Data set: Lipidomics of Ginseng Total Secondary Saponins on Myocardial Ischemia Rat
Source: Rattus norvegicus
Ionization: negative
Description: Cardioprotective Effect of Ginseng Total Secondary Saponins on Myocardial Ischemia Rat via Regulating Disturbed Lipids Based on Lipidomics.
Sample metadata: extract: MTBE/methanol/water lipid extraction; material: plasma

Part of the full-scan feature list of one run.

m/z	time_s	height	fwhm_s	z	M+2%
859.121	820	2.2e3	8	3	-
859.059	820	2.1e3	7	3	-
860.104	820	1.8e3	7	3	-
860.795	821	7.5e3	6	-	-
927.652	821	6.2e3	8	1	-
762.514	821	6.1e3	8	-	-
859.897	821	4.2e3	7	1	-
859.979	821	4.1e3	6	2	-
859.907	821	3.9e3	8	2	-
859.429	821	3.5e3	7	2	-
860.039	821	3.5e3	6	2	-
860.878	821	3.5e3	7	2	-
610.419	821	3.3e3	9	-	-
860.850	821	3.3e3	8	-	-
859.348	821	3.2e3	8	1	-
861.057	821	3.0e3	6	-	-
861.074	821	2.8e3	7	-	-
859.302	821	2.2e3	9	-	-
859.215	821	2.2e3	5	1	-
860.396	821	2.1e3	5	2	-
859.039	821	2.0e3	5	3	-
860.381	821	1.8e3	7	-	-
858.847	821	1.7e3	9	3	-
713.441	821	1.6e3	30	-	-
859.587	822	6.9e3	10	1	38
919.646	822	5.6e3	11	1	-
940.647	822	4.3e3	32	-	-
715.621	822	3.8e3	11	-	-
859.452	822	3.3e3	7	2	-
861.005	822	2.9e3	6	-	-
859.336	822	2.8e3	5	1	-
860.923	822	2.7e3	8	2	-
876.660	822	2.0e3	8	-	-
859.161	822	1.6e3	5	-	-
895.700	823	7.1e3	4	-	-
428.344	823	6.9e3	4	-	-
658.573	823	4.0e3	4	-	-
682.636	824	6.3e3	5	1	-
882.705	824	4.1e3	6	1	-
728.642	824	4.1e3	15	-	-
907.622	824	3.7e3	5	-	-
927.737	824	1.8e3	9	-	-
934.642	825	3.8e3	5	-	-
914.648	825	3.6e3	4	-	-
771.639	826	5.4e3	5	1	-
902.686	826	3.1e3	5	-	-
826.539	826	1.2e3	9	-	-
695.639	827	4.0e3	5	-	-
924.708	827	2.4e3	4	-	-
668.620	828	7.2e3	5	-	-
851.681	828	1.5e3	11	-	-
1009.684	829	7.9e3	7	1	-
984.745	829	6.5e3	5	1	-
957.670	829	5.7e3	5	-	-
813.687	829	4.2e3	7	1	-
436.859	829	3.5e3	5	-	-
830.564	829	2.1e3	17	-	-
692.657	829	1.6e3	9	-	-
790.582	829	1.3e3	7	-	-
912.719	830	5.1e3	7	1	-
999.655	830	3.5e3	5	-	-
921.638	830	2.6e3	8	-	-
858.707	830	2.5e3	9	-	-
728.633	830	2.2e3	5	-	-
855.579	830	1.4e3	9	-	-
1010.761	831	3.6e3	7	-	-
805.581	831	3.1e3	14	-	-
887.556	831	1.6e3	11	-	-
871.582	831	1.4e3	17	-	-
696.608	832	3.8e3	7	-	-
902.732	832	2.8e3	5	-	-
873.890	832	1.1e3	8	-	-
713.495	832	1.1e3	13	-	-
966.720	833	3.2e3	7	-	-
832.612	833	2.4e3	14	-	-
890.684	834	5.9e3	5	1	-
941.637	834	2.1e3	16	-	-
802.541	834	1.8e3	23	-	-
861.550	834	1.6e3	9	-	-
916.703	836	7.0e3	8	1	-
784.624	836	3.7e3	5	-	-
832.666	837	2.1e3	35	-	-
832.598	838	3.4e3	26	-	-
847.649	838	2.3e3	13	-	-
568.363	838	2.2e3	30	-	-
786.640	839	3.7e3	9	1	-
925.665	839	1.9e3	22	-	-
875.727	839	1.5e3	4	-	-
743.652	840	6.4e3	7	-	-
860.520	840	1.4e3	10	-	-
680.657	841	6.7e3	7	1	-
986.761	841	5.6e3	10	1	-
794.651	841	4.1e3	7	-	-
877.697	842	5.3e3	7	1	-
694.614	842	4.9e3	8	-	-
767.465	842	1.3e3	5	-	-
648.618	842	1.1e3	7	-	-
955.712	843	6.4e3	8	1	-
710.623	843	6.2e3	5	-	-
738.663	843	4.4e3	5	1	-
904.715	843	3.4e3	5	-	-
744.424	843	2.8e3	10	-	-
713.441	843	1.4e3	23	-	-
942.816	844	5.3e3	7	1	-
698.418	844	3.6e3	22	-	-
695.666	844	2.7e3	7	-	-
707.613	844	2.0e3	4	-	-
752.595	845	4.1e3	4	-	-
884.722	846	5.2e3	5	-	-
1012.778	848	6.6e3	7	1	-
933.735	849	3.5e3	5	1	-
686.623	851	4.1e3	4	-	-
923.585	851	1.9e3	21	-	-
966.664	851	1.7e3	32	-	-
742.500	852	3.8e3	8	-	-
1101.239	852	2.2e3	4	-	-
730.649	853	5.0e3	9	1	-
808.666	853	2.6e3	4	-	-
747.663	854	4.3e3	4	-	-
757.669	854	2.4e3	4	-	-
836.566	854	1.6e3	31	-	-
776.640	855	5.0e3	7	-	-
413.279	855	1.3e3	31	-	-
847.648	859	1.9e3	15	-	-
713.453	860	1.4e3	7	-	-
828.570	861	2.5e3	15	-	-
710.668	863	3.0e3	10	-	-
742.541	863	2.1e3	24	-	-
856.612	863	2.1e3	42	-	-
848.586	863	1.8e3	11	-	-
1014.793	864	3.0e3	12	1	-
805.582	866	3.7e3	48	-	-
680.657	866	2.8e3	7	-	-
792.495	866	1.1e3	19	-	-
401.280	868	1.5e3	27	-	-
712.639	869	5.7e3	8	1	-
909.734	869	3.1e3	11	1	-
676.662	869	2.4e3	5	-	-
935.750	871	4.1e3	8	1	-
964.777	871	3.6e3	5	-	-
739.658	871	2.9e3	3	-	-
847.583	872	3.4e3	32	-	-
899.584	872	2.9e3	45	-	-
858.713	873	3.1e3	4	-	-
871.553	873	3.0e3	27	-	-
818.529	873	1.6e3	13	-	-
861.524	873	1.0e3	12	-	-
884.521	874	2.0e3	11	-	-
895.553	875	2.1e3	17	-	-
857.613	875	1.2e3	10	-	-
802.542	878	1.7e3	8	-	-
820.551	879	1.4e3	9	-	-
413.279	879	1.3e3	9	-	-
847.648	881	2.2e3	12	-	-
923.586	881	2.0e3	36	-	-
985.799	883	3.8e3	5	-	-
854.576	884	2.7e3	14	-	-
938.538	884	2.1e3	26	-	-
966.571	884	1.6e3	11	-	-
858.713	885	3.4e3	5	1	-
627.410	886	2.4e3	13	-	-
836.567	886	1.6e3	25	-	-
830.568	887	1.5e3	21	-	-
1016.810	888	4.2e3	9	1	-
742.500	888	1.9e3	9	-	-
846.680	888	1.6e3	17	-	-
860.521	889	2.4e3	31	-	-
884.520	890	1.4e3	8	-	-
843.552	891	2.7e3	33	-	-
857.614	892	1.6e3	5	-	-
912.552	892	1.3e3	8	-	-
898.581	893	5.2e3	62	-	-
894.549	893	4.2e3	37	-	-
904.577	893	1.8e3	10	-	-
848.587	893	1.3e3	8	-	-
939.543	893	1.3e3	5	-	-
964.728	895	7.5e3	8	-	-
870.549	895	6.2e3	42	-	-
879.596	895	3.0e3	44	-	-
947.737	895	2.4e3	7	-	-
737.538	895	1.4e3	11	-	-
937.708	896	6.6e3	8	1	23
963.724	896	5.4e3	8	-	-
990.743	896	4.1e3	7	1	-
937.766	896	3.6e3	9	-	-
911.750	896	2.9e3	7	-	-
794.549	896	1.5e3	8	-	-
848.651	896	1.3e3	5	-	-
938.769	897	4.2e3	4	-	-
742.541	897	2.7e3	46	-	-
778.562	897	2.3e3	17	-	-
748.570	898	2.7e3	20	-	-
965.734	898	2.4e3	5	-	-
913.708	898	2.0e3	8	-	-
828.579	899	4.3e3	16	1	-
973.753	899	2.5e3	7	-	-
840.533	899	2.0e3	7	-	-
851.565	903	4.2e3	43	-	-
717.583	903	2.7e3	5	-	-
856.597	904	3.2e3	26	-	-
949.754	904	1.6e3	9	-	-
820.565	907	6.3e3	8	-	-
923.737	907	1.9e3	5	-	-
836.567	907	1.2e3	20	-	-
792.533	908	6.8e3	17	-	-
898.581	908	5.5e3	17	-	-
804.566	908	4.2e3	46	-	-
914.711	908	2.5e3	7	-	-
817.536	908	1.8e3	39	-	-
1016.759	908	1.7e3	5	-	-
871.583	910	2.6e3	14	-	-
895.553	910	2.2e3	35	-	-
941.732	910	1.7e3	13	-	-
740.494	911	6.5e3	11	-	-
600.391	911	4.0e3	10	-	-
923.586	911	2.4e3	11	-	-
847.649	912	1.8e3	26	-	-
938.539	913	2.0e3	10	-	-
791.491	913	1.9e3	10	-	-
888.552	913	1.9e3	9	-	-
912.552	913	1.5e3	8	-	-
894.550	914	5.6e3	15	-	-
896.773	914	3.5e3	7	-	-
741.497	914	3.5e3	9	-	-
853.579	915	6.5e3	12	-	-
828.556	915	6.3e3	12	1	-
819.552	915	4.8e3	19	-	-
822.560	915	2.0e3	9	-	-
568.363	916	3.2e3	40	-	-
899.584	916	2.7e3	19	-	-
940.648	916	1.7e3	15	-	-
737.538	916	1.6e3	8	-	-
846.680	916	1.0e3	5	-	-
850.562	918	7.8e3	128	-	-
844.565	918	5.4e3	17	1	-
821.568	918	3.9e3	20	-	-
922.582	918	3.9e3	15	-	-
904.577	918	2.1e3	10	-	-
939.724	919	7.5e3	8	1	29
966.743	919	6.5e3	8	1	-
965.740	919	3.2e3	8	-	-
992.760	920	3.4e3	10	-	-
852.579	920	2.9e3	20	-	-
856.613	920	2.2e3	32	-	-
794.529	920	1.7e3	17	-	-
949.753	921	4.8e3	7	1	-
806.595	922	1.3e3	8	-	-
899.736	923	6.1e3	7	1	-
925.752	923	4.2e3	8	-	-
915.723	923	3.3e3	9	-	-
916.727	924	4.7e3	9	-	-
889.708	924	4.4e3	8	1	-
942.743	925	3.0e3	13	-	-
802.541	926	1.7e3	10	-	-
976.837	927	5.2e3	7	1	-
898.581	928	5.4e3	17	-	-
793.537	928	4.5e3	8	-	-
816.533	928	4.3e3	37	1	-
950.676	928	4.0e3	31	1	-
870.549	930	5.9e3	20	1	-
871.583	930	3.2e3	10	-	-
941.740	930	1.6e3	9	-	-
832.666	930	1.1e3	5	-	-
790.583	932	1.7e3	15	-	-
940.648	935	2.6e3	24	-	-
925.666	936	1.4e3	11	-	-
938.537	937	2.9e3	8	-	-
610.419	937	2.7e3	70	-	-
602.388	938	1.9e3	17	-	-
860.521	941	2.4e3	21	-	-
976.837	942	5.8e3	8	1	-
791.491	942	1.9e3	12	-	-
828.555	944	7.6e3	23	-	-
600.391	944	7.1e3	17	1	-
939.644	944	5.0e3	25	-	-
627.410	945	1.7e3	12	-	-
850.492	946	1.4e3	21	-	-
829.559	947	3.5e3	22	-	-
941.640	948	1.4e3	8	-	-
849.665	949	1.3e3	9	-	-
923.585	950	2.6e3	25	-	-
871.554	951	2.6e3	17	-	-
678.501	953	1.9e3	26	-	-
831.662	954	1.9e3	23	-	-
918.743	955	4.8e3	7	-	-
742.540	955	2.5e3	26	-	-
845.677	955	2.5e3	14	-	-
901.752	957	4.6e3	7	1	-
891.723	958	5.0e3	11	1	-
927.769	958	3.2e3	7	-	-
856.614	958	1.3e3	10	-	-
845.568	959	3.2e3	25	-	-
828.569	959	2.2e3	23	-	-
843.550	959	2.0e3	15	-	-
951.681	959	1.2e3	16	-	-
677.498	960	4.8e3	16	-	-
838.595	960	4.4e3	23	-	-
840.533	960	2.0e3	7	-	-
778.562	960	1.9e3	13	-	-
832.613	960	1.6e3	21	-	-
793.536	961	3.5e3	17	-	-
904.576	961	2.9e3	19	-	-
944.759	961	2.7e3	11	-	-
964.836	961	2.4e3	8	-	-
794.530	961	2.2e3	17	-	-
822.559	961	1.6e3	11	-	-
418.293	961	1.3e3	5	-	-
895.553	962	2.4e3	20	-	-
871.584	962	2.3e3	14	-	-
568.363	962	2.2e3	25	-	-
791.491	962	2.1e3	9	-	-
847.648	963	1.3e3	8	-	-
803.536	963	7.1e2	11	-	-
942.807	965	3.1e3	7	-	-
844.566	965	2.4e3	13	-	-
938.539	965	1.7e3	5	-	-
912.551	967	1.1e3	8	-	-
850.492	968	1.2e3	8	-	-
847.584	970	3.8e3	14	-	-
954.853	975	5.3e3	8	1	-
792.494	975	8.6e2	14	-	-
829.560	977	5.4e3	21	-	-
854.579	977	3.9e3	11	-	-
602.388	977	2.6e3	20	-	-
971.824	977	1.7e3	9	-	-
1095.910	978	4.2e3	11	1	-
928.836	978	2.9e3	10	1	-
698.419	978	1.8e3	15	-	-
968.824	979	5.2e3	10	1	44
995.842	979	3.9e3	7	-	-
1121.926	980	3.1e3	14	1	-
1004.868	980	3.1e3	7	-	-
884.520	980	1.9e3	37	-	-
941.640	980	1.7e3	24	-	-
791.492	980	1.7e3	5	-	-
413.279	980	1.1e3	7	-	-
742.501	981	2.2e3	24	-	-
678.502	981	1.4e3	15	-	-
601.394	982	3.3e3	7	-	-
1069.894	982	1.8e3	7	-	-
956.823	984	2.5e3	9	-	-
923.584	985	1.6e3	9	-	-
816.533	986	2.6e3	15	-	-
938.538	986	1.5e3	19	-	-
804.566	988	2.6e3	9	-	-
843.552	988	1.9e3	21	-	-
610.419	988	1.7e3	17	-	-
793.537	989	2.1e3	19	-	-
821.568	991	2.7e3	11	-	-
831.661	991	1.2e3	11	-	-
794.529	994	1.4e3	11	-	-
828.581	995	2.3e3	8	-	-
860.521	995	1.8e3	14	-	-
871.583	995	1.6e3	16	-	-
942.852	1000	4.1e3	8	1	-
956.823	1002	2.9e3	5	-	-
713.440	1002	9.8e2	16	-	-
713.454	1003	1.3e3	13	-	-
836.568	1003	1.2e3	15	-	-
997.858	1004	5.2e3	9	1	-
856.615	1005	1.2e3	9	-	-
941.640	1007	2.4e3	11	-	-
778.561	1007	1.7e3	8	-	-
713.457	1007	1.7e3	10	-	-
790.582	1008	1.2e3	9	-	-
568.363	1009	1.7e3	8	-	-
816.533	1010	1.6e3	10	-	-
879.599	1010	1.3e3	11	-	-
717.478	1013	2.0e3	27	-	-
792.494	1013	1.0e3	16	-	-
802.611	1014	8.0e2	9	-	-
930.853	1015	3.2e3	10	-	-
713.458	1015	1.7e3	5	-	-
828.571	1016	3.4e3	32	-	-
698.419	1016	1.5e3	16	-	-
1123.942	1017	7.1e3	12	1	-
413.279	1017	1.7e3	92	-	-
1006.883	1017	1.6e3	9	-	-
602.388	1018	2.5e3	26	-	-
946.838	1019	3.7e3	4	-	-
854.580	1020	5.9e3	24	-	-
994.884	1023	6.2e3	9	1	-
1097.926	1023	4.5e3	10	1	-
997.858	1024	5.1e3	10	1	-
981.842	1026	2.6e3	11	-	-
855.661	1027	1.5e3	15	-	-
698.419	1033	1.9e3	13	-	-
941.640	1033	1.8e3	14	-	-
821.568	1033	1.7e3	12	-	-
836.568	1038	1.5e3	19	-	-
601.394	1039	2.9e3	47	-	-
610.420	1040	1.6e3	10	-	-
994.884	1041	5.3e3	10	1	-
830.564	1041	1.8e3	56	-	-
740.473	1041	1.2e3	9	-	-
828.580	1043	1.9e3	9	-	-
678.501	1043	1.7e3	13	-	-
1111.941	1044	2.0e3	12	-	-
816.533	1044	1.7e3	31	-	-
856.598	1045	1.3e3	10	-	-
